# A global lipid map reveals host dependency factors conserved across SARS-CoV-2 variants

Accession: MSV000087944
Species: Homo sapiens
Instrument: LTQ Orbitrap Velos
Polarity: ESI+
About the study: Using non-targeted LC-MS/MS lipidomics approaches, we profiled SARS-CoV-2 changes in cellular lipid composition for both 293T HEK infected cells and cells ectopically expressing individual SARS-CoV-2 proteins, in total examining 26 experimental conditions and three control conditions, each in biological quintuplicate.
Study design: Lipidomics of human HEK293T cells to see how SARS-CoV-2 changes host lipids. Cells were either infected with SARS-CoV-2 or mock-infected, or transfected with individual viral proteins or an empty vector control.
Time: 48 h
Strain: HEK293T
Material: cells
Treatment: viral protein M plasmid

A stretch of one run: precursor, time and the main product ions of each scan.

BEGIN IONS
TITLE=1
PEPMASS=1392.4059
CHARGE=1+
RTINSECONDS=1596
549.4045 17
575.5085 15
671.7477 31
707.7184 17
823.4086 26
868.7043 32
871.3480 22
984.8842 19
1057.7336 16
1082.0697 27
1103.8245 7
1142.1134 31
1145.8717 43
1275.8790 36
1363.8311 17
1374.6299 100
END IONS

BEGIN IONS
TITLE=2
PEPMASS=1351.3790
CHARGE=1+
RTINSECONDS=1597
568.3548 17
713.9282 22
750.2712 6
896.9648 8
987.6788 11
1003.2471 17
1004.1895 6
1009.9760 7
1030.9357 9
1032.8875 48
1112.8083 26
1120.4131 32
1291.6123 32
1294.8640 30
1301.9376 44
1304.0367 30
1315.5125 100
1317.0182 11
1320.4078 14
1334.1530 86
END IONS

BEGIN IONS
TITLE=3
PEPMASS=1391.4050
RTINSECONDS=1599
409.1877 20
502.3265 42
561.5759 16
668.7952 9
751.3513 36
789.3447 21
799.3134 25
814.6770 7
816.4775 5
830.4054 22
843.6757 18
849.4978 27
892.5823 34
976.6857 6
1084.8728 29
1106.7479 27
1137.8481 30
1249.2913 16
1259.8125 36
1292.8188 17
1302.9150 11
1309.0885 37
1333.2285 19
1345.6769 34
1373.1483 100
1373.9757 40
END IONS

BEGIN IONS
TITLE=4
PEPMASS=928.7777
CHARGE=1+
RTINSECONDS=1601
323.3994 8
476.3782 5
496.3786 13
501.4991 5
504.4957 26
522.2864 14
624.3071 6
628.5616 7
632.6236 5
643.5862 10
644.6179 23
646.4284 17
664.6060 56
671.6489 5
672.5762 18
675.7812 8
690.5995 9
691.2668 6
703.7597 6
718.5288 8
745.6968 11
796.7510 6
856.8327 7
868.7320 19
869.7714 15
880.5146 5
882.1566 6
892.7531 10
893.8791 5
897.6047 5
898.6530 13
909.7505 11
910.6746 100
911.7602 46
912.5152 5
913.8157 5
END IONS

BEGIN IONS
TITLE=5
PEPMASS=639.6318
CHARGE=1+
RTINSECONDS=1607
237.2913 4
273.2727 8
285.2845 5
303.1404 4
310.3083 19
312.3282 36
321.2547 4
339.3273 5
351.6860 5
353.3871 4
354.7057 4
369.3888 7
425.4514 9
469.4978 4
489.4675 5
497.3651 4
499.1373 7
509.5241 6
554.6861 11
556.9384 7
564.0880 6
568.7027 8
571.1082 9
572.3677 8
579.4633 27
580.6020 7
581.4822 28
584.5708 9
591.4524 4
595.5349 7
596.7112 6
604.5621 5
607.7263 7
621.5494 100
622.5142 35
631.2066 10
END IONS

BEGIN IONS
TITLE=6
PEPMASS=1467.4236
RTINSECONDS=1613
577.5618 10
599.1410 7
794.7722 6
875.6328 100
877.1980 47
878.3109 32
882.9028 6
902.6025 17
1161.6116 16
1185.1637 19
1213.8516 42
1239.7927 11
1270.5027 20
1376.0408 16
1387.2000 19
1407.3873 7
1414.3114 42
1417.0072 11
1437.6344 6
1449.0155 65
1449.8516 6
END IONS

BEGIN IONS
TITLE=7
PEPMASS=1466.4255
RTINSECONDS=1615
589.7635 10
601.6161 8
742.6223 39
760.7018 40
797.5167 8
846.4044 17
849.7223 12
856.0043 25
856.7583 7
859.6348 8
861.9204 7
863.5374 50
865.8680 17
874.1293 14
875.6758 20
877.5690 100
891.6433 36
901.3129 15
902.8088 20
1060.3651 11
1097.5961 15
1120.0524 5
1135.0367 9
1185.7128 15
1213.3658 4
1302.2457 3
1323.1132 15
1381.4087 25
1407.2102 35
1408.3564 8
1423.3950 11
1425.0543 14
1436.8823 12
1447.0748 6
1448.6924 59
1449.4690 13
END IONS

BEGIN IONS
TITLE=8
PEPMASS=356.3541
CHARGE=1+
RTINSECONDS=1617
145.1620 18
171.1929 28
216.2310 20
237.9926 28
271.0253 13
282.3080 71
294.1794 90
295.2873 26
296.2994 100
313.3257 49
END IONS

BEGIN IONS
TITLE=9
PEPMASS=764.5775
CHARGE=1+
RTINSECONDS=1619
184.0646 5
187.0871 4
199.7732 4
254.9745 7
298.9276 4
389.3447 5
441.2266 4
444.4338 4
454.4266 5
493.5406 12
497.5320 34
519.4387 7
521.4957 12
578.5818 6
579.5420 5
580.6957 6
590.5974 5
596.5703 4
597.6432 6
622.8079 14
623.6285 46
624.6197 7
663.5428 20
682.5376 4
703.6976 4
704.7195 19
705.7006 10
706.5748 16
717.3721 4
720.6761 11
721.6111 5
728.9117 6
734.7791 4
745.8671 44
746.8133 100
747.9287 11
END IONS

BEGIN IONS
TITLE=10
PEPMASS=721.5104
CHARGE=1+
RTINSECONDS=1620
184.0761 68
185.0291 11
243.2065 11
251.2822 7
303.0521 7
339.3248 9
354.1908 7
364.3267 8
397.2756 11
437.1254 24
467.3476 7
482.4717 10
497.3470 7
557.1943 7
573.7331 8
580.4450 16
581.5588 13
589.4845 10
595.4069 12
597.5624 33
608.9790 9
619.6595 7
623.5385 19
633.4099 7
639.4854 23
652.7193 7
653.8835 9
661.4870 18
663.4160 14
673.0681 11
677.5529 14
685.9826 11
692.1702 7
702.6111 21
703.6284 100
704.8713 20
END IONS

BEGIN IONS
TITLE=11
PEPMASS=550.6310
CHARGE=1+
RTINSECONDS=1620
549.5269 2
549.6115 1
550.4681 1
550.5425 6
550.6318 100
550.7833 1
END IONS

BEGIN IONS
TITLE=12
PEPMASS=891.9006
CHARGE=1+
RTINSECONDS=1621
268.3016 7
338.3074 14
341.3545 100
605.6016 74
891.9047 3
END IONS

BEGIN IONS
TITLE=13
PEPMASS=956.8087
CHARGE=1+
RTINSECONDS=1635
406.4338 24
450.3328 24
478.3876 95
496.3773 47
605.7394 17
624.5524 16
644.6131 12
649.7321 12
657.5853 97
658.5569 50
671.7210 11
672.7049 25
673.7140 14
674.6729 11
678.4100 23
680.7975 13
692.6526 11
700.4788 83
718.1935 47
718.8207 100
734.7962 19
746.7150 36
773.8238 24
784.9128 30
790.6940 10
812.7233 19
850.8046 10
895.0322 13
895.8469 12
896.8354 24
898.6550 24
910.2036 25
913.8956 26
927.9286 9
937.9086 47
939.0030 71
END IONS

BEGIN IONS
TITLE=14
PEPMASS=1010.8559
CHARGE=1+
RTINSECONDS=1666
499.1882 3
504.3387 27
522.4152 9
728.5908 14
746.5585 100
753.8326 4
756.6481 5
759.4831 4
774.8042 3
826.8612 3
827.9445 14
949.1891 3
950.2897 14
950.9656 17
951.7187 17
952.8845 8
992.2705 13
993.0248 11
END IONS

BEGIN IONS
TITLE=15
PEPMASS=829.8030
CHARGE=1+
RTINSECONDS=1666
523.7717 100
569.8668 19
570.6456 81
571.2590 50
812.6855 7
END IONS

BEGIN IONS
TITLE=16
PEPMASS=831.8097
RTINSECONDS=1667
95.0861 4
225.2226 8
226.2262 6
272.2981 5
273.3015 5
523.4752 13
524.4786 37
525.4816 34
570.5509 23
571.5542 84
572.5573 100
END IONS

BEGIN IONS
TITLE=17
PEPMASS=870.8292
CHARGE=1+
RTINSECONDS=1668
184.2375 27
425.5136 31
455.1664 65
525.6279 26
541.5483 6
544.6003 25
552.5043 35
569.8309 12
587.6960 36
607.8156 24
614.8315 12
615.6121 27
627.7460 27
642.7472 16
679.5428 74
695.9005 70
704.3574 48
730.5068 6
770.5519 19
799.6138 48
802.8495 84
811.8140 14
812.8051 21
846.6086 20
852.0406 29
853.0118 100
853.7598 63
END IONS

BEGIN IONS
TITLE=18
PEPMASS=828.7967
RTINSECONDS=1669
523.5704 14
545.5657 11
546.5716 4
549.5731 3
568.8478 3
569.8926 100
571.5746 23
572.5533 10
573.5728 5
599.5909 16
600.5845 7
828.8058 10
END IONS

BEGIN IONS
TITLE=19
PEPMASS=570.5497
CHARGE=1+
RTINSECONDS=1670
121.0649 6
123.1342 5
135.0635 12
137.1407 6
149.1782 9
151.1622 5
153.0931 3
158.1713 5
163.1521 4
207.2091 4
225.1634 53
254.2794 27
271.3337 10
272.2883 100
299.2142 14
328.3357 15
496.5216 10
END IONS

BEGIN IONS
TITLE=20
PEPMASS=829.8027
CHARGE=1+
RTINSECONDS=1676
523.5467 14
524.5727 23
569.8039 3
570.6541 50
571.6342 100
572.5807 7
573.5580 10
574.5671 4
575.5904 3
813.8484 5
829.7979 19
END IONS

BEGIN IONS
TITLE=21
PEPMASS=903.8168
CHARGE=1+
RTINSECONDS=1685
184.1811 6
341.7089 4
342.4024 4
535.5015 5
547.5697 5
549.6152 6
553.6321 9
578.5391 12
579.6674 8
599.4987 13
600.3110 4
601.1397 5
602.7012 15
603.7457 12
604.6404 18
605.4848 6
606.5883 7
619.5413 6
621.5920 11
623.6481 12
627.5828 5
629.6912 15
630.5399 6
647.6519 20
651.5424 5
729.9851 4
757.9036 6
773.7316 7
805.7247 4
843.7549 73
845.8077 18
847.7764 4
868.9131 12
875.9151 5
885.6752 28
886.8383 100
END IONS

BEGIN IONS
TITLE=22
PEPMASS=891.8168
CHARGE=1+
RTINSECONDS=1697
268.3013 6
338.3072 12
341.3546 100
605.6015 76
END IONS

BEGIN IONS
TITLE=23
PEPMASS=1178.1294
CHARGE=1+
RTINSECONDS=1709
130.9041 5
131.0155 5
131.1270 1
840.8307 1
1160.1237 1
1178.1307 100
END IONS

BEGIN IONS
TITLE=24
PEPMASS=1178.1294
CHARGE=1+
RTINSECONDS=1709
605.7520 10
841.0117 77
842.0828 21
914.1014 13
1160.3229 100
1161.3195 33
1162.3820 20
END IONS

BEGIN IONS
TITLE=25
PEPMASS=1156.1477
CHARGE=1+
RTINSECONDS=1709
268.3017 9
338.3077 22
339.3109 3
605.6021 100
606.6053 33
END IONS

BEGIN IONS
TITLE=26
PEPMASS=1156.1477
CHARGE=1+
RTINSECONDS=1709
605.8188 100
606.6110 34
1138.1582 13
END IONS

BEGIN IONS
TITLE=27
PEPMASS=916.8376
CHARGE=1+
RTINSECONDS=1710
101.0529 45
101.8636 86
108.1390 49
126.0188 41
184.0748 46
257.2843 50
291.9572 49
295.2085 41
343.1470 46
460.9646 55
517.0240 49
603.5427 47
617.5507 100
725.8882 55
773.3864 54
857.7957 47
897.2411 48
899.9681 49
END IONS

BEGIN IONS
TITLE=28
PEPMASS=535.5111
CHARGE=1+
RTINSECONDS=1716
111.1399 7
113.1285 15
123.1039 19
127.0946 20
135.1108 17
137.0984 12
141.1649 20
149.1174 8
151.1598 17
155.1620 28
163.2084 6
179.1829 14
181.1983 6
183.1611 15
191.1252 9
193.2389 7
205.1531 11
223.2304 7
225.2261 32
233.2917 8
237.1899 19
253.2887 6
256.3105 4
263.3105 23
269.2582 10
281.2150 100
289.3258 24
293.2924 6
295.3053 31
307.3563 39
377.3158 4
461.4612 9
464.5142 4
474.8699 5
477.3635 4
518.1683 10
END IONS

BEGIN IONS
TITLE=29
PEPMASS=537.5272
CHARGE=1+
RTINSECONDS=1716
99.1127 9
123.1350 13
127.1308 12
141.0547 18
151.1831 4
165.1458 4
169.1573 9
179.1868 8
183.1799 10
225.2132 34
239.2583 9
253.2855 3
263.2814 33
280.0539 5
281.2222 100
299.3060 12
309.2741 7
479.3500 3
519.4477 12
520.3112 12
END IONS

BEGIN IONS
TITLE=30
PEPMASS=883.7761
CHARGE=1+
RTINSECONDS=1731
571.4890 7
573.5458 4
577.5103 12
579.5519 7
599.5048 100
600.4886 6
601.5229 61
605.5331 10
627.5466 77
629.5326 9
883.7829 95
END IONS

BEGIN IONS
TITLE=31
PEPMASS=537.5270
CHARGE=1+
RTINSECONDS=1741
99.0209 21
113.0760 14
123.0566 12
124.9261 3
127.1157 21
137.1460 11
141.1460 23
151.0231 4
155.1904 26
165.1939 5
169.2124 18
179.1637 4
183.1444 12
225.1620 28
239.1588 27
253.2015 5
263.2485 33
279.7158 4
281.1817 100
282.2033 8
297.2900 54
299.2840 3
520.1364 6
END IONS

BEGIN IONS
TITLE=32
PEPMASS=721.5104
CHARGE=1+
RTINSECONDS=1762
184.0958 100
185.1209 19
295.3338 15
363.4456 17
382.3157 13
397.2474 23
437.2575 23
449.4254 12
465.4740 16
513.2768 11
533.3835 11
539.4257 12
549.5800 12
563.4307 11
569.5284 18
579.6621 19
589.4622 17
592.7648 12
597.6311 18
601.5047 21
617.4299 13
623.4308 33
633.3561 12
639.2548 17
650.1330 12
653.2137 35
660.7799 22
661.5583 58
663.3334 58
664.5527 12
677.6892 15
688.8367 12
703.2114 24
703.8162 75
704.5062 21
706.4816 11
END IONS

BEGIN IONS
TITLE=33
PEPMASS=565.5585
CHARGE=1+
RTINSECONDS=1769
111.1293 3
123.1104 15
127.0923 40
137.0852 9
139.0753 4
141.1775 29
155.0869 53
169.1462 43
179.2234 3
183.1912 33
207.2460 4
211.0876 10
221.1612 7
225.2448 16
239.2165 27
253.2254 57
257.3196 9
279.2692 4
281.2447 66
282.3196 3
291.3222 60
297.2925 58
307.3402 3
309.3292 100
310.3680 4
313.2587 4
325.3323 29
547.5208 12
548.4951 5
END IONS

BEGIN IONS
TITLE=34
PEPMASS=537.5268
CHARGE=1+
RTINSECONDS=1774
99.0551 5
113.1400 8
127.1179 12
137.0857 6
141.1606 8
151.1089 6
155.1966 15
169.1762 7
225.1908 18
239.0426 13
263.2857 16
280.0849 10
281.2567 100
282.3375 16
297.2689 25
299.3017 17
309.3239 4
455.3655 8
477.3570 6
479.2756 5
504.1494 6
519.4179 23
520.3502 23
END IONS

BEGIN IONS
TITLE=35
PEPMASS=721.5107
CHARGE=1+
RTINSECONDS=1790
184.1168 100
185.1398 20
265.1188 21
284.8412 23
364.4168 38
365.3914 50
385.0732 24
393.3093 16
397.4875 28
420.2930 18
439.3591 18
445.4900 18
466.4515 17
479.4627 31
554.1268 44
555.5979 18
580.1030 20
581.5613 26
591.3305 28
597.5655 33
605.3137 29
605.9344 20
632.3728 19
635.8943 18
636.7135 18
639.0787 37
640.5901 25
644.1602 21
647.4081 62
651.3964 26
653.0981 23
661.4929 81
663.3036 49
703.1638 82
704.1845 82
704.9871 23
END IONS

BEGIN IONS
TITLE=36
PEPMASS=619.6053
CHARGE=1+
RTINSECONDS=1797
127.0974 7
137.1019 6
141.1034 8
155.1376 15
165.1507 6
169.1811 18
183.2047 23
197.2305 9
211.1212 6
247.2291 12
253.2221 11
281.2669 18
291.3429 18
293.1989 12
309.3797 18
319.3028 6
323.3561 8
337.3379 13
338.2734 5
339.3893 11
345.3686 8
349.3141 13
351.3000 11
363.3918 29
379.3461 5
391.4491 8
469.1927 9
493.3301 5
537.2888 10
545.5075 8
559.3666 10
561.2595 13
601.4480 24
602.3293 6
603.1342 6
619.6066 100
END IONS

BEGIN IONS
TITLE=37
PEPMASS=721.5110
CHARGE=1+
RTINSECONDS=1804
184.0700 80
185.1331 44
319.1828 16
327.0540 34
335.0892 32
336.1984 16
364.3783 46
397.2078 44
401.1985 16
402.2531 17
407.3677 20
437.2516 47
440.9440 15
463.4709 20
486.9540 16
555.2044 24
576.9206 28
579.3650 33
581.3137 28
595.3892 41
597.5159 64
605.5797 28
607.2651 15
618.8516 30
633.5778 35
639.2049 35
649.4078 39
653.1475 59
661.7247 96
663.3943 98
664.6454 16
676.6022 35
678.8729 21
685.3930 69
702.7849 67
703.6974 100
END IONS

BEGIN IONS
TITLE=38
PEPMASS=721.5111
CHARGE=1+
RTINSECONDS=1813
184.0574 45
291.2992 18
329.3188 10
353.2370 11
366.3740 38
397.2637 37
421.3212 11
437.1581 30
443.3235 15
444.6824 17
453.4431 17
475.3721 10
482.4550 15
529.2061 11
551.6523 34
562.4075 10
575.6234 24
579.4619 16
580.5549 14
581.2466 15
597.5440 19
601.6202 10
623.5427 15
635.7982 23
636.6161 13
637.7627 18
639.4473 70
647.4227 11
661.4628 54
663.5787 100
675.6284 15
687.6772 31
691.4613 10
702.6813 33
703.6091 87
704.5773 18
END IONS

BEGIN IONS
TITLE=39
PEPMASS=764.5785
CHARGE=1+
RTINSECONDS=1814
325.2700 7
376.4228 9
380.2929 8
405.3881 12
423.7744 7
425.1700 10
458.1906 14
462.4426 9
480.5007 7
488.3312 9
494.2717 9
535.4789 8
575.5089 9
577.3800 16
600.2441 9
623.4471 33
628.6652 12
635.4479 7
637.3018 14
647.2059 8
663.5153 23
667.1784 8
679.4916 28
680.4070 12
682.2649 31
682.9973 14
696.3853 12
701.5674 8
705.3137 33
706.6523 21
721.5165 10
725.8230 10
728.3480 15
745.5004 27
746.5861 100
747.4653 29
END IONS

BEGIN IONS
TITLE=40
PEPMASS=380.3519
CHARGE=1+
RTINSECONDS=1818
152.1881 8
155.1786 7
161.8709 8
187.0136 8
215.1779 6
231.1054 13
236.2265 10
240.1330 6
241.0371 8
242.0276 5
243.2067 4
245.8433 4
250.2331 4
254.8827 10
259.9842 7
282.1286 5
284.3427 5
293.2905 4
294.3069 5
298.1786 23
319.2420 17
320.3839 24
321.2823 11
322.2687 39
323.1800 11
334.3141 5
336.3007 4
338.3707 12
339.1370 16
344.2788 16
345.3879 27
350.4299 6
361.3991 20
362.3703 100
363.3392 40
364.4210 9
END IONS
